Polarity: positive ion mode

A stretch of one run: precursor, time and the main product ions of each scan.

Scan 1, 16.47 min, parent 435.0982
{98.9847  100% | 113.1376  6% | 116.9962  15% | 140.0128  7% | 193.0158  31% | 194.0196  6% | 211.0229  9% | 227.2163  8% | 227.2634  5% | 239.1475  7% | 242.0729  5% | 342.1661  5% | 357.1516  7% | 417.1058  10%}

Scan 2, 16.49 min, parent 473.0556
{91.0533  16% | 92.0545  13% | 105.0684  17% | 153.0410  16% | 379.1012  13% | 387.0547  23% | 396.1318  18% | 401.0758  13% | 411.0940  19% | 414.1384  15% | 429.1003  14% | 437.1494  100% | 438.1538  36% | 438.1881  17%}

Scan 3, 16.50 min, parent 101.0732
{72.4630  12% | 91.4430  46% | 98.0688  14% | 98.9849  100%}

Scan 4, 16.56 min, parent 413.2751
{179.0495  34% | 189.0157  30% | 201.1362  21% | 219.1900  22% | 220.1202  20% | 271.1490  30% | 301.1454  100% | 301.1696  30% | 301.1842  21% | 354.1049  19% | 357.1459  85% | 396.1290  30% | 397.4512  20% | 411.3423  25%}

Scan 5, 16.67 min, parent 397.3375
{99.1191  32% | 121.0851  33% | 154.0844  32% | 163.0784  34% | 173.1524  33% | 176.0896  38% | 191.0511  73% | 297.2428  100% | 357.1445  87% | 358.1493  65% | 379.3209  35% | 394.3437  43% | 395.2987  62% | 395.3105  72%}

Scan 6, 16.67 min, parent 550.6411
{111.1163  12% | 124.0799  8% | 206.8743  11% | 243.1555  10% | 298.3296  14% | 298.3478  100% | 298.3729  31% | 299.0696  14% | 299.3578  11% | 306.1404  11% | 385.0789  8% | 385.0997  18% | 415.1639  11% | 492.1423  8%}

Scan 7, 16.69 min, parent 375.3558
{107.0649  8% | 108.0747  16% | 117.0876  5% | 118.0969  6% | 129.0482  5% | 177.9716  5% | 211.0646  5% | 215.1227  5% | 243.1387  5% | 275.2818  6% | 297.2422  100% | 298.2390  8% | 298.2635  6% | 327.0524  10%}

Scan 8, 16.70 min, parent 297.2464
{84.0469  100% | 149.1348  68% | 160.9817  84% | 171.0418  76% | 179.0844  76% | 179.1212  68% | 182.0692  92% | 182.0960  62% | 202.1688  70% | 215.0891  78% | 237.2432  81% | 239.0599  70% | 248.8916  81% | 250.8832  87%}

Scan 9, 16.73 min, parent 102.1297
{78.2329  3% | 100.0739  18% | 102.1273  100%}

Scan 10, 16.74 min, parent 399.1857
{357.1621  2% | 396.4517  2% | 397.3308  100% | 397.3608  5% | 397.3907  3% | 397.4153  4%}

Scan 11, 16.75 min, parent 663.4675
{189.1115  24% | 239.1617  22% | 383.1903  36% | 399.1773  27% | 399.2079  34% | 400.7908  26% | 415.0716  22% | 439.2075  100% | 440.2112  58% | 467.3225  26% | 493.1480  23% | 495.2715  87% | 643.5095  23% | 648.1273  24%}

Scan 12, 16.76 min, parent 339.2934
{89.0610  8% | 111.0839  16% | 113.1344  8% | 114.1299  12% | 121.1003  11% | 139.1123  16% | 196.0923  8% | 213.1470  10% | 235.0766  9% | 256.2601  17% | 287.0063  9% | 301.1444  9% | 337.1049  8% | 339.2888  100%}

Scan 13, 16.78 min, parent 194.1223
{79.0547  14% | 89.0424  12% | 91.0549  6% | 105.0703  34% | 107.0502  54% | 133.0657  33% | 133.0895  3% | 134.0696  7% | 135.0453  100% | 135.0772  7% | 136.0487  17% | 151.0477  4% | 192.1346  11% | 194.1215  50%}

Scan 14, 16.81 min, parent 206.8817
{90.0475  15% | 91.0540  15% | 93.0751  21% | 95.0602  18% | 103.0529  19% | 105.0705  16% | 106.0803  25% | 107.0474  19% | 119.0988  16% | 147.0762  19% | 147.0947  21% | 149.0592  100% | 169.0595  19% | 188.1066  21%}

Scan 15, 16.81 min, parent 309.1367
{135.0055  17% | 142.9543  18% | 147.0056  17% | 149.0245  15% | 160.9506  15% | 162.9084  16% | 173.0819  23% | 179.1028  17% | 236.0069  20% | 241.0997  18% | 291.1368  23% | 299.8839  22% | 307.1700  15% | 309.1346  100%}

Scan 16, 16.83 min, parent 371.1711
{89.0653  35% | 109.1004  24% | 128.9578  24% | 129.0573  90% | 147.0669  28% | 191.1336  25% | 227.1283  85% | 232.8965  25% | 275.2596  64% | 348.7900  26% | 368.4196  28% | 369.1678  42% | 369.3017  100% | 369.4289  42%}

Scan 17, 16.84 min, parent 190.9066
{79.0565  4% | 79.0703  2% | 80.0606  3% | 89.0403  11% | 90.0455  8% | 103.0550  14% | 105.0704  73% | 106.0757  3% | 106.9042  2% | 118.0487  3% | 121.0640  2% | 133.0654  100% | 134.0674  6% | 135.0450  2%}

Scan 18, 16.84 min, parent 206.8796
{91.0553  45% | 100.0785  23% | 103.0483  21% | 105.0714  29% | 106.0661  18% | 107.0503  98% | 119.0471  17% | 131.0471  18% | 147.0835  39% | 149.0656  100% | 150.0822  21% | 163.1194  19% | 189.0925  20% | 205.1464  18%}

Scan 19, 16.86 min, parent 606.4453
{87.0448  100% | 117.0909  41% | 157.1331  48% | 233.1743  77% | 261.1695  43% | 279.1776  49% | 284.7081  70% | 284.7209  65% | 371.1683  56% | 395.2622  69% | 403.1125  43% | 453.3082  73% | 526.3589  44% | 606.4362  71%}

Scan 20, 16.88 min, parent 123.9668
{80.0496  18% | 80.0578  19% | 81.0691  22% | 82.1033  20% | 98.9500  19% | 106.0630  19% | 107.0722  33% | 109.0812  14% | 120.1084  17% | 121.9641  36% | 121.9795  14% | 122.0979  100% | 122.1063  34% | 123.9674  15%}

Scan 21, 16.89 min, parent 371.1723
{90.0780  4% | 107.0712  6% | 109.0995  7% | 135.0375  5% | 183.1159  4% | 191.0849  4% | 207.0430  5% | 216.0893  4% | 229.2014  5% | 251.9172  6% | 325.0280  5% | 354.9408  4% | 368.4219  13% | 371.1678  100%}

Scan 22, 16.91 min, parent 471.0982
{140.0693  83% | 140.9935  36% | 254.8916  48% | 321.8083  37% | 322.8194  48% | 378.8195  42% | 381.8106  38% | 388.8250  61% | 389.8357  51% | 406.8139  70% | 408.8182  100% | 454.9035  35% | 467.8371  61% | 468.8313  56%}

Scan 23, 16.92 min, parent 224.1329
{91.0543  47% | 93.0700  69% | 116.9735  18% | 119.0479  9% | 121.0657  55% | 132.9663  19% | 133.9769  9% | 148.9613  12% | 155.9748  10% | 161.9692  13% | 165.0547  100% | 177.9596  10% | 179.9781  14% | 224.1290  89%}

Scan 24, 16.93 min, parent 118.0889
{74.9388  13% | 76.9347  23% | 77.9412  18% | 92.9462  29% | 94.9417  19% | 94.9535  14% | 97.0127  18% | 98.9591  10% | 104.0296  10% | 105.0387  28% | 106.1229  10% | 113.0221  10% | 115.9619  20% | 118.0860  100%}

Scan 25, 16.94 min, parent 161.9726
{84.9588  24% | 102.9545  27% | 102.9570  21% | 102.9659  14% | 114.9837  16% | 116.9715  96% | 117.9594  19% | 118.9666  20% | 119.9791  14% | 132.9584  30% | 132.9659  32% | 148.9638  86% | 149.9653  18% | 150.9573  100%}

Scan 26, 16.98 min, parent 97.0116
{72.9374  100% | 86.9600  31% | 95.0080  57%}

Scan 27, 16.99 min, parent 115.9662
{72.9372  100% | 72.9564  21% | 83.9389  29% | 84.9376  28% | 91.0234  26% | 97.0315  37% | 102.9478  60% | 103.9547  35% | 104.0233  49% | 105.0328  23% | 108.9549  41% | 109.0077  41% | 112.9668  35% | 113.9582  32%}

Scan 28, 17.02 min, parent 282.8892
{176.9724  30% | 182.8938  29% | 220.8931  30% | 224.8781  57% | 226.8979  95% | 236.8896  28% | 238.9297  28% | 239.9317  33% | 249.9095  84% | 254.8881  100% | 258.8845  41% | 259.8969  72% | 267.9052  42% | 268.9147  40%}

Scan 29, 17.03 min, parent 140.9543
{83.9315  100% | 84.9602  53% | 108.0110  20% | 116.9717  52% | 118.9402  25% | 119.9482  49% | 122.9757  21% | 124.0390  22% | 131.9751  53% | 131.9951  21% | 132.0056  21% | 136.9546  46% | 137.9599  39% | 140.9530  60%}

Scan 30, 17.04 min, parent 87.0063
{78.8950  100%}
